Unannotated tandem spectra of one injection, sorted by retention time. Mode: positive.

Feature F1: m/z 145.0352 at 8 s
abundant (above 20% of base peak): m/z 84.960, 122.019, 102.970
less abundant (5-20%): m/z 120.981, 121.966
low abundance (below 5%): m/z 97.007, 99.044, 56.965

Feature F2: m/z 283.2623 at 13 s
abundant (above 20% of base peak): m/z 218.984, 219.985, 260.009
less abundant (5-20%): m/z 232.014, 261.008, 190.989, 200.973, 236.958, 233.012, 84.081

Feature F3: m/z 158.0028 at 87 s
abundant (above 20% of base peak): m/z 125.002, 97.008, 106.992, 128.951, 55.935, 146.961
less abundant (5-20%): m/z 135.945, 153.956, 125.961, 86.096

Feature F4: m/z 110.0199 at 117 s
abundant (above 20% of base peak): m/z 87.004
less abundant (5-20%): m/z 96.009, 79.018, 88.023, 56.965
low abundance (below 5%): m/z 77.999, 86.006

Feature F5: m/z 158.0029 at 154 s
abundant (above 20% of base peak): m/z 125.002, 106.992, 97.008, 128.951
less abundant (5-20%): m/z 55.935, 146.961, 135.945, 153.956, 86.096, 78.997

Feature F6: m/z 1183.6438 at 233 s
abundant (above 20% of base peak): m/z 343.165, 591.318, 344.170
less abundant (5-20%): m/z 592.321
low abundance (below 5%): m/z 593.329, 466.233

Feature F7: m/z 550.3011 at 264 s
abundant (above 20% of base peak): m/z 168.081, 184.076, 550.303, 367.234
less abundant (5-20%): m/z 144.102, 169.085, 185.079
low abundance (below 5%): m/z 196.144, 399.326, 146.096

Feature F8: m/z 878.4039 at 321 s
abundant (above 20% of base peak): m/z 486.109, 488.107, 487.112
low abundance (below 5%): m/z 489.108

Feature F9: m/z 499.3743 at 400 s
abundant (above 20% of base peak): m/z 499.377
less abundant (5-20%): m/z 469.365, 90.977, 226.952, 158.964
low abundance (below 5%): m/z 470.370, 226.972, 89.059, 350.180

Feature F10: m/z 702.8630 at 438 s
abundant (above 20% of base peak): m/z 226.952, 158.964, 90.977
less abundant (5-20%): m/z 362.925
low abundance (below 5%): m/z 89.060

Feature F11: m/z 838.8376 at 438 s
abundant (above 20% of base peak): m/z 226.951, 158.964, 90.976
less abundant (5-20%): m/z 430.913, 362.927
low abundance (below 5%): m/z 145.942, 132.130, 511.357, 89.999, 181.781

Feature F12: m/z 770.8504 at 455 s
abundant (above 20% of base peak): m/z 226.951, 158.964, 90.977
less abundant (5-20%): m/z 362.927

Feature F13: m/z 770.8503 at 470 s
abundant (above 20% of base peak): m/z 226.951, 158.964, 90.977
less abundant (5-20%): m/z 362.926, 430.914

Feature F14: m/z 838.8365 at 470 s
abundant (above 20% of base peak): m/z 226.952, 158.964, 90.977
less abundant (5-20%): m/z 362.927, 430.912

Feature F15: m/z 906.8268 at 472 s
abundant (above 20% of base peak): m/z 226.952, 158.964, 90.977
less abundant (5-20%): m/z 362.928, 430.913
low abundance (below 5%): m/z 797.138, 244.751, 294.939

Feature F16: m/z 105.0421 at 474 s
abundant (above 20% of base peak): m/z 64.016, 105.045
less abundant (5-20%): m/z 58.066
low abundance (below 5%): m/z 96.044

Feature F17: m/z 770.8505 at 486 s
abundant (above 20% of base peak): m/z 226.952, 158.964, 90.977
less abundant (5-20%): m/z 362.926

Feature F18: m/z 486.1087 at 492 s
abundant (above 20% of base peak): m/z 486.108
low abundance (below 5%): m/z 321.712, 463.361, 288.746, 64.977, 405.312, 245.311, 225.880, 164.130, 173.899

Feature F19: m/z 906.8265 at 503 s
abundant (above 20% of base peak): m/z 226.951, 158.964, 90.977, 362.926
less abundant (5-20%): m/z 430.915
low abundance (below 5%): m/z 825.489

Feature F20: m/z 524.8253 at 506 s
abundant (above 20% of base peak): m/z 184.889, 252.876, 320.864
low abundance (below 5%): m/z 388.853, 90.977, 89.060, 253.875

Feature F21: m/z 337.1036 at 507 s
abundant (above 20% of base peak): m/z 337.104, 184.889, 90.977
less abundant (5-20%): m/z 158.964, 200.863, 296.149, 64.978, 323.884, 95.085, 212.940

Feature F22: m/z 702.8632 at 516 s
abundant (above 20% of base peak): m/z 226.951, 158.964, 90.977
less abundant (5-20%): m/z 362.927
low abundance (below 5%): m/z 294.938

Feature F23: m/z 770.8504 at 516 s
abundant (above 20% of base peak): m/z 226.952, 158.964, 90.977
less abundant (5-20%): m/z 362.926, 430.915

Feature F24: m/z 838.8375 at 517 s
abundant (above 20% of base peak): m/z 226.952, 158.964, 90.977
less abundant (5-20%): m/z 362.927, 430.914

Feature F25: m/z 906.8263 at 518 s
abundant (above 20% of base peak): m/z 226.952, 158.964, 90.977
less abundant (5-20%): m/z 362.925, 430.914

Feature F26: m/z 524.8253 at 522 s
abundant (above 20% of base peak): m/z 184.889, 252.876, 320.863
less abundant (5-20%): m/z 185.889
low abundance (below 5%): m/z 253.876

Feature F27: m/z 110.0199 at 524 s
abundant (above 20% of base peak): m/z 87.004
less abundant (5-20%): m/z 96.009, 88.004, 97.009, 77.999

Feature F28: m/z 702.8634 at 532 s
abundant (above 20% of base peak): m/z 226.951, 158.964, 90.977
less abundant (5-20%): m/z 362.927, 294.938

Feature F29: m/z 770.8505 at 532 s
abundant (above 20% of base peak): m/z 226.952, 158.964, 90.977
less abundant (5-20%): m/z 362.927, 430.912
low abundance (below 5%): m/z 294.938

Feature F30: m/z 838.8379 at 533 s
abundant (above 20% of base peak): m/z 226.951, 158.964, 90.976
less abundant (5-20%): m/z 362.926, 430.913

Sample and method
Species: Homo sapiens
Mass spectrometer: Q Exactive
Run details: method: C18 RP UHPLC positive, Q Exactive; material: stool; treatment: stored dry (no buffer)
Study: Neurogerm Core buffer-stored samples.
Tags: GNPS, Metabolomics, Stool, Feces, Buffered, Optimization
